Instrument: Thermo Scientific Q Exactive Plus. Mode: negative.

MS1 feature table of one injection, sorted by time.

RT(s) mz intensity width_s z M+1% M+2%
526 380.146 1.4e6 4 1 18 2
532 389.124 1.0e7 3 1 22 3
534 200.129 1.3e6 5 1 10 -
536 243.124 2.4e6 3 1 12 1
536 297.098 1.6e6 3 1 15 2
538 283.119 3.9e6 4 1 14 2
538 257.130 1.2e6 4 1 14 -
542 317.151 1.1e7 3 1 19 2
542 380.147 1.2e6 3 1 19 3
544 464.186 1.1e6 3 1 22 3
549 527.269 2.4e6 3 1 31 3
550 319.167 4.0e6 3 1 18 2
555 112.986 1.0e6 37 - - -
561 470.230 1.7e6 3 1 28 4
562 112.986 1.1e6 9 - - -
562 525.253 1.5e6 3 1 30 2
563 387.109 1.1e7 4 1 21 3
565 591.318 2.8e7 6 1 36 7
565 385.169 2.0e6 4 1 21 4
568 470.230 1.7e6 7 1 26 5
568 193.087 1.1e6 4 1 11 -
569 589.303 6.1e7 5 1 37 -
569 1179.637 2.6e6 4 1 74 62
569 652.299 1.6e6 5 1 39 -
571 593.335 4.1e6 3 1 38 8
571 363.193 1.5e6 4 1 20 3
575 112.986 1.0e6 5 - - -
581 112.986 1.0e6 3 - - -
581 527.269 9.6e5 3 1 28 2
585 112.986 9.7e5 4 - - -
590 112.986 1.1e6 7 - - -
594 112.986 1.1e6 10 - - -
604 487.237 2.9e6 4 1 28 3
604 468.214 1.4e6 3 1 27 5
604 112.986 1.1e6 3 - - -
610 257.082 1.0e6 3 1 15 2
622 112.986 1.1e6 10 - - -
625 485.222 1.8e6 3 1 27 2
626 251.129 1.7e6 4 1 14 1
627 112.986 1.2e6 6 - - -
628 407.280 1.2e6 3 1 25 4
628 453.286 1.5e6 3 1 27 4
630 607.314 1.1e6 9 1 39 -
631 112.986 1.1e6 4 - - -
634 310.109 1.6e6 3 1 19 2
636 112.986 1.1e6 4 - - -
640 487.237 1.8e6 4 1 27 3
640 379.213 1.1e6 4 1 23 3
641 407.280 1.8e6 4 1 24 4
641 453.286 1.1e6 4 1 27 4
645 112.986 1.2e6 8 - - -
646 607.314 1.7e6 7 1 37 -
647 469.281 1.1e6 3 1 26 5
648 487.238 3.4e6 3 1 27 3
648 483.333 1.2e6 3 1 31 5
650 112.986 1.1e6 3 - - -
651 471.243 1.3e7 4 1 27 3
651 635.309 1.2e6 3 1 40 8
655 112.986 1.2e6 6 - - -
658 587.288 1.1e6 3 1 37 -
659 227.129 1.2e6 4 1 13 -
659 112.986 1.2e6 5 - - -
661 469.227 1.6e6 4 1 27 3
661 407.281 1.2e6 3 1 25 4
664 112.986 1.2e6 2 - - -
665 469.281 2.5e6 3 1 27 5
665 423.276 1.0e6 4 1 27 4
667 453.287 2.3e6 3 1 26 5
667 407.281 1.6e6 3 1 26 4
668 587.288 2.2e6 3 1 36 -
673 487.238 1.2e7 4 1 27 3
673 112.986 1.3e6 10 - - -
675 513.344 2.9e6 3 1 31 6
676 469.227 4.9e6 4 1 27 3
676 357.062 8.1e6 3 1 20 3
679 453.286 1.4e7 2 1 28 5
679 407.281 1.1e7 2 1 26 4
679 329.234 2.9e6 3 1 20 3
681 401.088 2.8e7 3 1 22 4
682 112.986 1.4e6 8 - - -
682 511.274 1.4e6 3 1 30 2
683 565.285 1.1e6 4 1 33 4
686 491.120 2.3e7 3 1 25 5
686 605.299 3.0e6 4 1 34 -
686 508.110 1.5e6 3 1 23 5
686 469.227 7.4e6 4 1 27 2
686 375.185 2.4e6 4 1 18 4
686 347.187 2.0e6 3 1 21 -
688 229.145 3.1e6 3 1 12 -
688 569.316 5.7e6 3 1 34 5
688 257.082 1.7e6 3 1 15 -
689 261.067 2.7e6 3 1 17 1
690 531.300 2.7e6 3 1 31 4
691 535.146 1.7e6 3 1 29 7
692 513.344 1.1e6 3 1 30 5
693 301.156 2.0e6 3 1 18 -
693 453.287 1.5e6 3 1 25 4
693 425.201 1.0e6 3 1 23 3
694 469.227 1.4e7 4 1 27 2
694 451.271 2.1e6 3 1 28 -
